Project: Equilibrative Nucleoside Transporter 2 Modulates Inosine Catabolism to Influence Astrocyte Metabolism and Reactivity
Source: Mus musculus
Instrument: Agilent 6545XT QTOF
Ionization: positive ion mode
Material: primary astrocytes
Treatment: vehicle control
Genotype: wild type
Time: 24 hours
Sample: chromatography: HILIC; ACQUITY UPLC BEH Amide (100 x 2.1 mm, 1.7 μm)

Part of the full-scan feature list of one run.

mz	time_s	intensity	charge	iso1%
116.071	145	3.6e2	-	-
142.122	145	4.1e2	-	-
160.900	145	3.8e2	-	-
130.159	146	9.0e2	-	-
109.064	146	6.1e2	-	-
121.064	146	2.8e2	-	-
147.168	146	5.9e2	-	-
73.085	146	4.6e2	-	-
112.076	146	4.0e2	-	-
124.024	146	4.0e2	-	-
172.181	146	3.9e2	-	-
183.086	146	3.6e2	-	-
269.161	147	5.4e2	-	-
95.024	147	4.0e2	-	-
176.065	147	3.9e2	-	-
143.026	147	4.9e2	-	-
193.121	147	3.8e2	-	-
144.927	148	1.0e3	-	-
105.953	148	3.7e2	-	-
165.091	148	3.5e2	-	-
59.049	148	3.0e2	-	-
233.058	148	2.8e2	-	-
209.053	148	7.6e2	-	-
222.112	148	4.7e2	-	-
162.013	149	8.6e2	-	-
156.029	149	3.8e2	-	-
165.054	149	2.7e2	-	-
229.063	149	4.3e2	-	-
391.284	150	6.1e2	-	-
292.095	150	4.9e2	-	-
228.090	150	3.3e2	-	-
226.107	150	3.3e2	-	-
107.049	150	1.4e3	-	-
155.026	150	1.4e3	-	-
106.065	150	1.4e3	-	-
93.034	150	7.8e2	-	-
127.075	150	6.9e2	-	-
123.116	150	5.1e2	-	-
117.057	150	4.8e2	-	-
83.085	150	3.7e2	-	-
266.102	150	2.9e2	-	-
94.041	151	1.4e3	-	-
141.010	151	9.6e2	-	-
131.006	151	8.0e2	-	-
108.055	151	7.3e2	-	-
182.004	151	6.0e2	-	-
127.012	151	5.8e2	-	-
497.021	151	5.8e2	-	-
275.979	151	5.5e2	-	-
134.118	151	5.5e2	-	-
118.041	151	5.4e2	-	-
171.021	151	4.4e2	-	-
148.039	151	4.3e2	-	-
353.115	151	4.2e2	-	-
229.129	151	4.0e2	-	-
228.005	151	3.7e2	-	-
83.050	151	3.5e2	-	-
243.132	151	3.4e2	-	-
74.060	151	3.3e2	-	-
142.122	151	3.0e2	-	-
116.050	151	3.0e2	-	-
375.097	151	3.0e2	-	-
226.180	151	2.7e2	-	-
115.076	151	1.1e3	-	-
262.002	151	1.0e3	-	-
198.123	151	9.0e2	-	-
101.060	151	8.8e2	-	-
204.225	151	7.9e2	-	-
337.141	151	7.7e2	-	-
234.090	151	5.9e2	-	-
155.107	151	5.0e2	-	-
499.018	151	3.0e2	-	-
180.102	151	2.8e2	-	-
113.060	152	9.6e2	-	-
125.071	152	8.8e2	-	-
156.076	152	8.3e2	-	-
111.080	152	8.2e2	-	-
198.196	152	7.4e2	-	-
152.070	152	6.8e2	-	-
141.091	152	6.2e2	-	-
183.102	152	5.2e2	-	-
231.025	152	5.2e2	-	-
281.987	152	5.1e2	-	-
287.171	152	4.0e2	-	-
154.086	152	4.0e2	-	-
143.154	152	3.5e2	-	-
75.986	152	1.1e3	-	-
167.107	152	1.0e3	-	-
96.056	152	8.9e2	-	-
108.080	152	3.7e2	-	-
261.174	152	3.2e2	-	-
99.044	153	9.6e2	-	-
110.096	153	7.1e2	-	-
180.077	153	6.2e2	-	-
225.131	153	5.6e2	-	-
78.985	153	4.3e2	-	-
99.099	153	3.3e2	-	-
300.100	153	1.5e3	-	-
115.123	153	1.4e3	-	-
205.993	153	1.3e3	-	-
237.036	153	6.9e2	-	-
100.021	153	6.2e2	-	-
96.068	153	5.9e2	-	-
87.044	153	5.0e2	-	-
297.961	153	3.2e2	-	-
394.120	154	9.0e2	-	-
157.043	154	6.3e2	-	-
175.053	154	6.2e2	-	-
391.072	154	6.0e2	-	-
169.061	154	5.9e2	-	-
290.062	154	4.3e2	-	-
318.057	154	4.2e2	-	-
156.111	154	3.9e2	-	-
103.039	154	3.8e2	-	-
114.091	154	3.5e2	-	-
307.022	154	3.5e2	-	-
75.001	154	1.1e3	-	-
159.168	154	8.7e2	-	-
359.123	154	6.0e2	-	-
196.143	154	5.0e2	-	-
176.091	154	4.1e2	-	-
85.084	155	9.3e2	-	-
95.008	155	4.4e2	-	-
86.006	155	3.9e2	-	-
172.181	155	3.6e2	-	-
100.040	155	7.9e2	-	-
313.186	155	5.9e2	-	-
96.044	155	3.5e2	-	-
95.049	155	3.5e2	-	-
241.078	156	1.4e3	-	-
283.069	156	1.2e3	-	-
144.065	156	9.1e2	-	-
155.081	156	9.0e2	-	-
393.088	156	8.3e2	-	-
219.097	156	8.0e2	-	-
121.101	156	7.3e2	-	-
568.157	156	6.7e2	-	-
157.086	156	5.8e2	-	-
57.034	156	5.1e2	-	-
415.070	156	4.7e2	-	-
124.085	156	4.7e2	-	-
279.059	156	4.5e2	-	-
276.143	156	4.1e2	-	-
88.076	156	4.0e2	-	-
116.071	156	3.8e2	-	-
118.041	156	3.8e2	-	-
128.070	156	8.4e2	-	-
303.184	156	7.4e2	-	-
160.096	156	4.9e2	-	-
228.094	156	4.7e2	-	-
109.039	156	4.6e2	-	-
110.060	156	2.8e2	-	-
102.055	157	1.4e3	-	-
204.086	157	9.9e2	-	-
100.076	157	9.5e2	-	-
156.138	157	6.8e2	-	-
194.102	157	5.5e2	-	-
85.065	157	4.7e2	-	-
73.064	157	3.9e2	-	-
425.361	157	5.3e2	-	-
125.060	157	5.3e2	-	-
126.055	157	5.0e2	-	-
454.220	157	4.6e2	-	-
88.039	157	4.4e2	-	-
74.060	157	4.4e2	-	-
109.064	158	7.1e2	-	-
143.117	158	6.4e2	-	-
155.070	158	5.7e2	-	-
417.094	158	6.4e2	-	-
137.097	158	5.9e2	-	-
83.049	158	4.3e2	-	-
218.113	158	3.8e2	-	-
112.076	158	3.7e2	-	-
393.285	158	3.6e2	-	-
78.984	158	3.6e2	-	-
142.122	159	4.0e2	-	-
80.050	159	3.9e2	-	-
83.085	159	3.7e2	-	-
413.265	159	3.1e2	-	-
169.086	159	8.9e2	-	-
197.176	159	4.1e2	-	-
304.898	159	2.9e2	-	-
201.100	160	1.3e3	-	-
342.195	160	1.2e3	-	-
178.085	160	1.2e3	-	-
108.044	160	5.2e2	-	-
144.927	160	6.2e2	-	-
436.089	160	5.5e2	-	-
251.982	160	4.9e2	-	-
195.138	160	4.7e2	-	-
114.037	161	1.2e3	-	-
99.055	161	3.9e2	-	-
421.328	161	3.9e2	-	-
196.168	161	3.5e2	-	-
140.069	162	6.6e2	-	-
123.054	162	1.1e3	-	-
130.086	162	7.3e2	-	-
126.066	162	5.7e2	-	-
81.045	162	4.8e2	-	-
136.062	163	7.6e2	-	-
154.086	163	3.0e2	-	-
111.080	164	6.8e2	-	-
295.000	164	6.3e2	-	-
359.123	164	5.9e2	-	-
125.060	164	3.8e2	-	-
242.132	164	3.6e2	-	-
398.031	165	1.4e3	-	-
795.054	165	6.9e2	-	-
545.027	165	6.8e2	-	-
376.050	165	4.2e2	-	-
105.953	165	4.1e2	-	-
817.036	165	3.2e2	-	-
155.108	165	3.1e2	-	-
773.074	165	1.5e3	1	21
501.064	165	6.9e2	-	-
147.044	165	5.9e2	-	-
83.050	165	3.5e2	-	-
147.169	165	3.2e2	-	-
91.054	166	1.1e3	-	-
626.077	166	3.4e2	-	-
539.019	166	3.2e2	-	-
420.013	166	1.2e3	-	-
95.049	166	6.5e2	-	-
196.143	166	4.3e2	-	-
648.058	166	4.2e2	-	-
124.076	167	6.0e2	-	-
189.086	167	4.3e2	-	-
137.079	167	3.6e2	-	-
567.008	167	2.8e2	-	-
189.134	167	1.5e3	-	-
127.024	167	7.2e2	-	-
276.100	167	4.4e2	-	-
222.196	167	4.4e2	-	-
217.063	167	2.7e2	-	-
222.112	168	7.6e2	-	-
153.138	168	6.6e2	-	-
342.237	168	4.4e2	-	-
457.967	168	3.8e2	-	-
413.999	168	3.8e2	-	-
139.094	168	3.2e2	-	-
692.023	168	2.6e2	-	-
103.955	168	1.0e3	-	-
163.976	168	8.8e2	-	-
119.049	168	7.3e2	-	-
70.065	168	5.2e2	-	-
112.094	168	4.6e2	-	-
670.041	168	4.4e2	-	-
121.064	168	3.9e2	-	-
266.233	168	3.9e2	-	-
180.102	168	3.7e2	-	-
110.059	168	3.5e2	-	-
148.097	168	2.8e2	-	-
128.018	169	9.0e2	-	-
198.196	169	4.4e2	-	-
108.080	169	3.2e2	-	-
98.059	169	7.4e2	-	-
55.054	169	7.0e2	-	-
147.168	169	5.3e2	-	-
113.071	169	4.6e2	-	-
157.169	169	4.3e2	-	-
335.105	169	3.5e2	-	-
316.981	170	9.4e2	-	-
441.994	170	6.0e2	-	-
435.985	170	4.5e2	-	-
479.951	170	3.4e2	-	-
288.982	170	4.4e2	-	-
196.170	170	3.0e2	-	-
332.955	171	5.4e2	-	-
185.959	174	1.4e3	-	-
316.981	175	7.4e2	-	-
158.996	176	5.4e2	-	-
165.054	177	1.3e3	-	-
134.118	177	1.3e3	-	-
182.081	177	1.1e3	-	-
123.044	177	6.3e2	-	-
250.127	177	3.9e2	-	-
226.090	178	6.7e2	-	-
149.117	178	6.4e2	-	-
196.144	178	5.3e2	-	-
200.094	178	1.0e3	-	-
241.201	178	4.8e2	-	-
91.054	178	4.2e2	-	-
163.970	179	1.3e3	-	-
145.050	179	1.1e3	-	-
104.082	179	1.0e3	-	-
144.102	179	9.1e2	-	-
332.956	179	4.9e2	-	-
105.953	179	4.3e2	-	-
153.138	179	3.8e2	-	-
310.965	179	5.9e2	-	-
139.050	179	4.9e2	-	-
55.054	179	4.7e2	-	-
441.994	179	4.5e2	-	-
125.025	179	3.4e2	-	-
149.024	179	3.4e2	-	-
122.081	180	1.2e3	-	-
95.060	180	4.8e2	-	-
262.121	180	4.5e2	-	-
95.086	180	4.3e2	-	-
201.100	180	3.9e2	-	-
223.977	180	3.4e2	-	-
90.110	180	3.1e2	-	-
420.013	180	8.2e2	-	-
359.123	180	5.7e2	-	-
81.070	180	4.8e2	-	-
114.066	180	4.5e2	-	-
99.044	180	4.1e2	-	-
157.169	180	3.9e2	-	-
75.091	180	3.8e2	-	-
104.071	181	1.1e3	-	-
435.982	181	5.0e2	-	-
152.070	181	3.2e2	-	-
101.060	181	3.1e2	-	-
361.189	181	5.5e2	-	-
545.027	181	4.5e2	-	-
670.040	181	4.3e2	-	-
795.055	182	7.7e2	-	-
120.102	182	1.5e3	-	-
106.086	182	8.6e2	-	-
271.157	182	6.8e2	-	-
102.091	182	6.3e2	-	-
585.552	182	5.5e2	-	-
525.041	182	5.2e2	-	-
273.015	183	7.7e2	-	-
648.059	183	7.2e2	-	-
186.087	183	6.9e2	-	-
539.019	183	5.4e2	-	-
96.995	183	2.9e2	-	-
751.092	183	7.6e2	-	-
503.060	183	5.0e2	-	-
395.022	183	4.2e2	-	-
376.050	184	1.1e3	-	-
413.997	184	9.4e2	-	-
1023.100	184	5.8e2	-	-
524.047	184	4.8e2	-	-
85.910	184	4.5e2	-	-
628.074	184	4.2e2	-	-
288.982	185	9.2e2	-	-
79.042	185	3.8e2	-	-
150.000	185	3.5e2	-	-
59.060	185	1.4e3	-	-
131.117	185	6.9e2	-	-
189.018	185	4.0e2	-	-
294.999	185	3.9e2	-	-
112.076	186	1.2e3	-	-
316.980	186	7.3e2	-	-
129.102	186	6.7e2	-	-
310.964	186	5.6e2	-	-
185.959	186	1.0e3	-	-
332.955	186	3.5e2	-	-
260.069	187	1.0e3	-	-
123.055	187	9.5e2	-	-
93.057	187	5.7e2	-	-
248.149	187	8.0e2	-	-
111.055	187	4.4e2	-	-
245.971	187	4.0e2	-	-
84.996	187	3.8e2	-	-
101.008	188	6.8e2	-	-
73.085	188	8.1e2	-	-
125.025	188	4.3e2	-	-
110.060	188	3.3e2	-	-
90.091	189	1.5e3	-	-
143.018	189	5.7e2	-	-
164.127	189	4.5e2	-	-
99.972	189	3.9e2	-	-
78.034	189	3.9e2	-	-
108.080	189	3.0e2	-	-
98.060	189	7.9e2	-	-
261.174	189	4.8e2	-	-
198.086	189	4.2e2	-	-
122.096	189	4.0e2	-	-
110.096	190	1.0e3	-	-
139.051	190	4.4e2	-	-
152.070	190	4.1e2	-	-
83.060	190	1.2e3	-	-
158.996	190	8.5e2	-	-
110.071	190	8.4e2	-	-
100.076	190	5.7e2	-	-
96.080	190	5.2e2	-	-
156.076	190	3.0e2	-	-
142.035	190	2.8e2	-	-
123.081	191	8.3e2	-	-
77.038	191	5.3e2	-	-
81.070	191	5.2e2	-	-
93.070	191	4.8e2	-	-
99.081	191	1.5e3	-	-
211.069	191	1.3e3	-	-
113.071	191	1.2e3	-	-
157.169	191	6.2e2	-	-
229.155	191	4.8e2	-	-
101.060	191	4.2e2	-	-
217.118	191	4.0e2	-	-
237.195	191	3.0e2	-	-
83.999	191	3.0e2	-	-
427.377	191	2.5e2	-	-
109.076	192	8.1e2	-	-
95.086	192	6.5e2	-	-
142.142	192	5.9e2	-	-
109.101	192	3.6e2	-	-
180.978	192	3.3e2	-	-
